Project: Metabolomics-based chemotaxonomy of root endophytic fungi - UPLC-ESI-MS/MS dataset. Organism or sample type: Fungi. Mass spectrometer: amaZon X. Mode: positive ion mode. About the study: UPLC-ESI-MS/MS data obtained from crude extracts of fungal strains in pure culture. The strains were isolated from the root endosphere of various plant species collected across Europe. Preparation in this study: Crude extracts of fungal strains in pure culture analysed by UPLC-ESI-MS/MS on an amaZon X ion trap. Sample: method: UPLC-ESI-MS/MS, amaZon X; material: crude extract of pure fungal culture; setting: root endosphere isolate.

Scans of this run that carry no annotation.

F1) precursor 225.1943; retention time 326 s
205.039 100
207.093 69
181.065 52
179.183 49
165.084 34
147.101 26
137.096 20
175.053 15
192.107 13
206.067 11
191.046 10
151.159 10
113.079 10
177.143 9
139.020 9
189.023 7
193.041 7
119.091 6
195.025 5
182.960 5
107.084 5
109.092 4

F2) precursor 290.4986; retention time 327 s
271.051 100
259.058 45
272.099 14
260.073 11
206.021 11
245.043 9
246.040 5
280.086 5
273.095 4
219.035 4
249.084 3

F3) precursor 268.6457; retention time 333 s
251.100 100
209.079 53
207.082 50
225.060 36
141.054 30
233.070 29
219.093 20
139.078 14
249.124 12
165.158 12
205.142 11
111.100 10
195.056 9
175.034 9
181.052 8
167.101 7
149.088 7
237.011 6
179.012 5
185.058 4
174.122 4
250.070 4

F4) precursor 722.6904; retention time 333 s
576.325 100
414.306 49
577.339 38
578.329 23
415.307 17
704.347 10
720.392 10
416.370 7
396.318 7
398.383 7
574.306 4
579.417 4
696.647 3
665.959 3
412.302 3

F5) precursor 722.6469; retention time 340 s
576.334 100
704.401 88
414.329 57
705.354 39
577.353 33
396.372 20
720.359 19
378.322 18
578.341 12
415.372 12
706.430 9
397.314 8
574.285 6
676.119 5
663.238 5
412.298 4
398.356 4
416.393 4
380.242 4
596.993 4
244.176 3
702.334 3

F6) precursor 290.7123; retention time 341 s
259.054 100
271.088 61
247.092 31
273.165 27
245.046 20
266.123 19
271.977 16
176.911 12
243.100 12
233.910 11
261.046 11
277.937 11
246.097 10
254.174 9
263.109 9
280.139 8
188.997 8
206.077 8
202.993 8
219.056 8
227.138 7
260.028 7

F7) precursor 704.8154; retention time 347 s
364.301 100
558.270 73
379.303 72
380.244 65
560.346 47
398.241 31
396.322 31
365.329 30
559.331 23
378.274 23
381.331 17
558.461 12
398.424 9
689.314 7
688.207 6
561.306 5
410.303 4
397.211 4
339.071 4
377.960 4
688.587 3
686.906 3

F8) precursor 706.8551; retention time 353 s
560.349 100
561.351 43
398.286 32
399.312 12
562.334 10
380.295 3

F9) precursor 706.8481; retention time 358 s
560.378 100
561.326 41
398.321 39
399.361 9
704.357 8
562.326 8
380.232 3

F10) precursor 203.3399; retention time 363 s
145.111 100
159.120 88
183.022 78
174.116 34
131.090 31
171.210 22
185.147 21
147.167 9

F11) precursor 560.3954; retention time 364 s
305.093 100
398.295 71
277.135 46
427.120 19
434.114 17
436.074 15
380.303 15
399.394 14
306.122 14
541.261 13
309.131 11
542.128 9
398.466 9
283.033 9
381.330 9
542.582 9
311.954 8
284.172 8
418.111 7
435.011 7
291.085 7
522.964 6

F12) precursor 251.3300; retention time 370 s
139.058 100
233.038 82
205.094 68
209.098 59
167.018 52
168.087 52
191.073 26
177.150 18
189.137 16
145.112 15
173.088 13
193.047 12
163.196 11
174.089 11
157.088 10
208.090 9
175.045 9
161.026 7
178.072 7
190.105 6
159.059 6
135.090 6

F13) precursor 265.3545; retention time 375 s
203.085 100
247.063 95
139.059 14
204.108 7
177.069 5
248.005 5
190.975 5
219.103 4
175.108 4

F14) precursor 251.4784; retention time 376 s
139.021 100
209.075 84
168.089 63
233.045 60
205.104 41
167.065 38
191.102 26
111.106 25
193.062 17
173.142 14
189.074 13
177.164 12
181.088 12
169.033 12
208.044 9
221.188 8
174.094 8
201.075 8
135.042 8
155.012 8
163.105 7
145.009 7

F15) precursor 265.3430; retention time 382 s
203.106 100
247.066 82
139.073 11
248.078 6
204.134 6
175.094 4
177.104 4
219.083 4
191.128 4
254.072 3

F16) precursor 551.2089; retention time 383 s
287.047 100
302.116 32
515.280 20
533.148 19
513.248 12
288.047 11
299.075 11
516.164 10
534.204 9
531.176 8
532.112 8
300.121 8
253.158 8
297.193 7
494.190 6
301.072 6
417.102 6
361.095 6
493.118 5
418.133 5
298.147 5
535.066 5

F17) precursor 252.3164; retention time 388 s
233.093 100
209.090 66
205.101 44
139.079 25
169.066 22
141.006 10
234.096 9
206.101 8
223.067 8
210.085 7
177.052 7
163.109 6
207.086 5
219.027 5
175.081 5
111.113 5
181.027 5
149.108 5
167.087 4
191.047 4
168.163 4
173.041 3

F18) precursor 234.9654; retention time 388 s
173.114 100
205.092 88
201.052 57
189.120 54
191.095 47
217.119 42
175.135 40
145.107 22
159.102 13
174.126 12
215.081 10
206.143 9
161.133 9
133.101 8
119.129 8
192.068 8
131.128 6
177.096 6
202.048 6
121.113 6
187.113 6
146.066 5

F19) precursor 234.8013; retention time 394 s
205.100 100
173.071 97
201.076 62
191.091 48
145.128 27
174.116 26
189.101 19
206.093 12
202.090 9
175.101 9
192.115 8
215.045 7
187.081 7
217.048 7
139.102 7
219.081 6
147.051 5
190.073 5
161.147 4
177.063 4
159.165 3
157.127 3

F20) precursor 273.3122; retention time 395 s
151.094 100
181.018 28
179.065 13
262.991 12
121.053 12
137.147 10
125.020 9
253.084 9
150.041 9
211.018 9
190.167 7
135.070 7
262.053 7
237.098 6
193.991 6
243.834 6
155.084 6
152.085 5
153.021 5
226.111 5
211.991 5
229.183 4

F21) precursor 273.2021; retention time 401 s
151.054 100
211.013 54
135.058 48
254.153 40
257.109 32
253.087 30
125.004 30
152.048 19
271.019 19
154.000 18
227.059 18
265.115 16
242.866 15
190.076 14
231.053 14
218.147 13
212.018 13
137.169 13
164.910 13
203.068 12
232.102 12
191.085 12

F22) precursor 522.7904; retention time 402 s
273.070 100
271.075 30
274.055 10
503.184 8
505.243 7
504.196 7
289.070 6
487.219 5
272.116 5
512.128 3
486.189 3
488.136 3
485.206 3

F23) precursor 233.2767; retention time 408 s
205.068 100
173.083 85
201.080 63
191.101 54
145.110 34
189.145 22
174.087 13
163.116 13
187.100 11
147.099 9
215.078 8
159.106 6
149.106 5
203.134 4
131.102 4
177.190 4
133.126 4
218.997 4
156.199 3
175.100 3

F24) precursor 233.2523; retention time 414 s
205.102 100
173.096 93
191.116 56
201.047 51
145.121 29
189.096 14
174.067 11
163.137 11
147.082 9
187.120 7
159.072 7
149.136 6
177.127 6
133.160 5
131.124 4
139.085 4
175.046 4
215.160 4
203.083 4
123.082 3

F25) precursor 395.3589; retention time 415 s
233.029 100
344.143 72
377.251 63
376.159 50
145.065 44
221.104 34
205.076 28
267.132 25
337.214 23
362.323 22
386.211 21
268.090 20
365.117 20
367.082 20
234.185 19
359.045 19
131.137 18
385.132 18
310.287 17
201.176 16
247.189 16
378.105 16

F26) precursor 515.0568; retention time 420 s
181.066 100
497.173 78
245.057 54
317.088 54
495.191 51
469.127 32
496.188 28
219.071 26
413.274 26
498.175 24
470.185 20
318.092 16
263.022 16
335.130 16
471.200 15
443.163 14
233.067 11
402.117 10
479.182 10
455.264 9
467.160 8
451.284 8

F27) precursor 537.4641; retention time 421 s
287.061 100
273.062 96
519.152 89
521.224 27
520.178 27
289.063 23
518.074 22
288.096 21
493.201 21
465.123 18
494.168 16
477.202 15
461.107 13
449.258 12
492.217 12
420.984 10
274.057 10
501.142 9
223.064 9
479.277 9
518.226 9
370.109 9

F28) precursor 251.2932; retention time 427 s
141.042 100
177.078 34
175.102 26
147.157 20
189.087 14
157.062 12
207.157 9
219.069 9
233.065 7
133.100 7
191.050 6
111.055 6
209.198 4
176.026 4
201.152 4
234.118 4
119.081 3
191.242 3
105.108 3

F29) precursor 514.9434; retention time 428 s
497.147 100
495.189 96
496.224 39
498.166 37
317.097 31
275.135 30
455.196 27
396.139 25
469.190 23
394.139 21
251.093 20
477.191 20
181.075 20
261.186 19
395.118 16
471.269 15
389.085 15
289.134 14
487.032 14
495.668 13
485.114 13
233.118 13

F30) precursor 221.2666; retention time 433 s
165.092 100
147.120 67
183.041 52
175.100 31
137.083 28
203.102 27
123.058 26
161.056 13
193.115 6
177.122 5
185.008 5
188.039 5
201.055 5
204.990 4
125.057 4
183.829 4
157.123 4
139.178 3

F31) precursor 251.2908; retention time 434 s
141.038 100
181.086 48
177.069 40
175.082 29
219.086 21
189.108 16
205.094 14
147.158 12
209.077 12
191.166 11
233.088 11
139.099 9
133.134 8
231.040 8
156.997 8
207.073 7
111.102 7
173.149 5
165.140 5
183.069 5
201.111 4
232.096 4

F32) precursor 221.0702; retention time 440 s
125.054 100
165.117 99
173.053 87
201.056 72
145.078 69
203.146 61
183.079 48
163.076 48
175.106 47
135.071 46
147.116 41
107.137 30
137.051 28
123.094 23
121.096 21
119.147 18
181.032 17
159.042 14
164.047 12
174.132 9
157.163 9
122.064 9

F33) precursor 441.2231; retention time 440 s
423.267 100
421.216 89
405.242 47
422.230 28
403.210 26
424.240 23
404.266 18
369.224 15
283.139 14
267.200 14
411.286 14
406.281 13
393.258 13
335.200 11
351.166 10
285.144 9
395.246 9
375.178 8
281.192 8
229.163 8
299.116 8
231.119 8

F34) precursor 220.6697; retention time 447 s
173.137 100
201.056 99
125.068 85
183.098 36
135.090 36
163.045 35
175.189 32
159.050 32
145.131 31
181.032 29
165.062 28
121.120 27
119.117 24
203.196 20
107.146 19
161.159 18
131.125 16
202.004 16
191.061 12
142.046 12
177.035 11
133.132 10

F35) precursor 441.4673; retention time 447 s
423.250 100
405.247 33
424.270 25
422.273 24
387.271 16
406.290 14
425.298 8
395.249 6
404.236 6
335.221 6
281.123 6
267.114 5
265.153 5
407.259 5
283.199 5
243.070 5
209.116 5
285.081 5
135.072 4
388.330 4
245.165 4
394.245 4

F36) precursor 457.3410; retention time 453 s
439.245 100
421.239 29
440.210 27
403.255 15
267.133 14
422.284 11
438.256 7
285.178 7
235.160 6
437.266 4
404.209 4
441.198 3

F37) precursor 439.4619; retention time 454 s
421.261 100
422.230 36
403.229 32
423.251 25
267.118 22
257.118 15
420.196 13
404.163 10
283.137 9
405.239 9
285.177 8
375.283 8
365.196 7
393.227 7
351.153 7
281.129 7
293.130 6
305.165 6
229.159 6
347.199 6
379.176 6
213.192 6

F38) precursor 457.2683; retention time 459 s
439.238 100
437.241 94
438.235 41
421.258 34
440.219 30
419.254 17
403.269 13
422.266 13
409.207 12
283.195 11
420.234 8
339.172 8
267.145 8
281.142 7
285.119 6
427.226 5
313.141 5
353.196 5
401.241 4
282.302 4
323.224 4
411.276 4

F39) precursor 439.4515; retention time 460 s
421.241 100
422.243 33
403.263 27
420.190 15
404.237 13
392.259 9
369.198 8
395.163 8
423.263 8
393.249 7
394.197 7
339.130 7
265.112 7
299.147 6
351.198 6
385.175 6
323.196 6
365.209 6
267.141 5
355.099 5
309.043 5
219.038 5

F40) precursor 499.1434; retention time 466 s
235.142 100
481.170 49
482.226 16
479.199 12
236.135 12
265.065 8
455.186 7
480.241 5
191.165 5
203.124 4
159.090 4
453.204 4

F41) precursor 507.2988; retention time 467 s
489.219 100
409.270 94
257.096 41
273.082 38
269.161 35
391.295 33
427.296 30
410.274 29
490.227 24
287.028 17
428.261 15
471.179 15
453.246 14
392.362 11
472.254 10
488.180 9
373.181 8
491.162 7
258.095 7
454.286 7
463.240 7
379.196 6

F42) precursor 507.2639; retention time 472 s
273.097 100
489.191 74
409.316 63
487.206 62
471.202 27
257.094 26
488.176 26
393.180 21
269.147 20
379.164 18
490.231 18
427.279 18
491.198 17
274.088 15
461.181 15
410.298 15
453.279 14
391.273 14
469.258 13
463.149 13
473.173 12
287.088 12

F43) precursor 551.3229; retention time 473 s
223.056 100
267.089 46
285.127 38
224.059 29
181.090 27
251.106 14
207.112 12
197.137 9
250.079 9
268.116 7
303.020 7
533.165 6
194.078 6
195.040 6
225.097 6
301.045 5
235.074 4
205.075 4
514.107 4
532.708 4
179.116 4
249.127 4

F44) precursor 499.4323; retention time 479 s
235.098 100
453.195 79
481.190 63
454.225 19
482.197 19
236.114 16
203.098 13
455.201 11
265.060 8
463.169 8
207.064 8
247.071 6
285.191 6
435.215 6
409.185 5
464.184 5
189.158 5
377.196 5
437.226 5
313.189 4
233.152 4
483.209 4

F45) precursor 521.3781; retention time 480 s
287.062 100
477.205 51
257.095 32
288.060 14
478.186 14
433.224 11
289.035 8
258.082 4
272.984 4
434.143 3

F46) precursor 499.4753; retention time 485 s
453.231 100
481.166 98
235.121 89
455.143 83
482.169 45
456.191 28
454.196 25
236.089 22
233.036 17
203.108 17
247.029 16
409.251 16
480.239 16
377.241 15
483.209 14
285.164 12
161.050 9
397.245 9
462.233 8
463.181 8
465.121 8
405.223 8

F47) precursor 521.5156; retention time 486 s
477.176 100
287.083 98
257.078 31
478.174 31
505.202 28
461.211 25
288.081 21
503.222 20
443.184 18
502.236 14
504.204 12
273.028 10
479.222 10
441.169 9
469.215 9
423.225 7
289.061 6
433.145 6
251.113 5
405.217 5
245.089 5
374.142 4

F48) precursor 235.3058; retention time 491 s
191.119 100
159.112 70
203.076 62
189.127 52
176.105 37
175.089 27
207.091 23
147.154 19
217.065 19
185.107 16
157.130 12
131.115 11
161.128 7
151.066 6
179.066 6
133.101 6
193.093 6
119.106 4
141.070 4
135.148 3
165.144 3

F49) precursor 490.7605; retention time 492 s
257.080 100
371.156 17
372.116 15
258.102 12

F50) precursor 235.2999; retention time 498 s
191.110 100
159.120 84
203.104 73
189.135 61
175.116 37
176.111 31
207.103 26
185.099 24
217.091 23
147.107 18
131.140 15
157.115 14
193.089 11
179.172 11
133.079 8
161.070 6
151.101 6
144.120 5
141.093 5
119.142 4
135.174 4
117.056 4

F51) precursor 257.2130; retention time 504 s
257.074 100
256.485 4

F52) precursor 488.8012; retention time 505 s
371.189 100
428.922 50
371.665 47
429.171 22
372.182 8
384.935 7
384.291 7
372.704 7
429.993 6
385.695 6
387.236 4
392.862 4
470.252 4
430.225 4
382.371 3
386.132 3
388.879 3
382.728 3

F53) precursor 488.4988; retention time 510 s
371.175 100
428.968 47
371.653 42
428.350 39
372.168 17
429.313 15
383.714 11
373.132 10
386.366 8
386.719 6
384.091 6
385.352 5
430.045 4
393.996 4
254.109 4
390.221 4
388.154 4
392.046 4
384.290 3
389.788 3
384.912 3
394.932 3

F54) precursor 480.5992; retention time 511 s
419.423 100
419.883 87
419.097 76
376.094 56
375.104 42
363.164 42
420.156 37
376.728 36
379.035 35
379.823 33
377.174 29
420.656 28
374.797 27
377.385 26
380.319 25
363.651 24
375.678 23
381.831 19
381.655 16
377.965 16
373.170 15
377.710 15

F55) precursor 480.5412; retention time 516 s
257.090 100
419.145 42
245.052 33
419.859 30
419.487 24
375.829 22
420.336 19
377.900 17
463.200 17
258.155 15
363.171 12
377.149 11
374.904 11
376.159 11
380.659 11
375.203 10
363.686 8
377.687 8
376.356 7
379.214 7
378.959 7
380.986 7

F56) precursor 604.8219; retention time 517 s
488.178 100
489.131 12

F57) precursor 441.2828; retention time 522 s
423.271 100
421.235 87
405.246 58
422.244 29
424.275 27
285.186 21
283.146 19
269.185 17
403.252 16
406.279 15
393.225 11
395.255 11
387.248 9
284.165 7
295.139 7
281.097 7
267.189 6
286.163 6
215.080 6
404.267 6
323.210 5
311.185 5

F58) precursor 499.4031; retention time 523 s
235.126 100
481.209 73
482.216 34
265.078 22
203.086 17
453.203 14
236.132 12
480.091 10
233.095 10
441.133 10
463.284 10
381.112 9
455.235 9
452.288 7
483.172 7
251.139 7
464.215 7
157.114 7
393.111 6
419.123 6
454.185 6
437.172 6

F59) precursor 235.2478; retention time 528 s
159.129 100
189.118 88
175.108 82
203.059 75
191.112 72
185.129 51
157.091 37
147.121 36
176.048 29
207.112 28
193.099 27
179.119 20
217.036 17
131.114 16
161.087 15
151.101 15
144.120 12
133.107 12
139.035 10
117.135 8
119.114 7
165.120 7

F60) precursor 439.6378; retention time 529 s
421.231 100
283.183 42
422.244 36
285.158 35
403.241 31
393.234 23
284.137 19
423.234 13
295.171 11
365.231 11
311.181 11
404.259 10
245.163 9
286.167 7
281.130 7
267.175 7
394.190 5
405.229 5
309.129 4
243.111 4
293.160 4
387.249 4
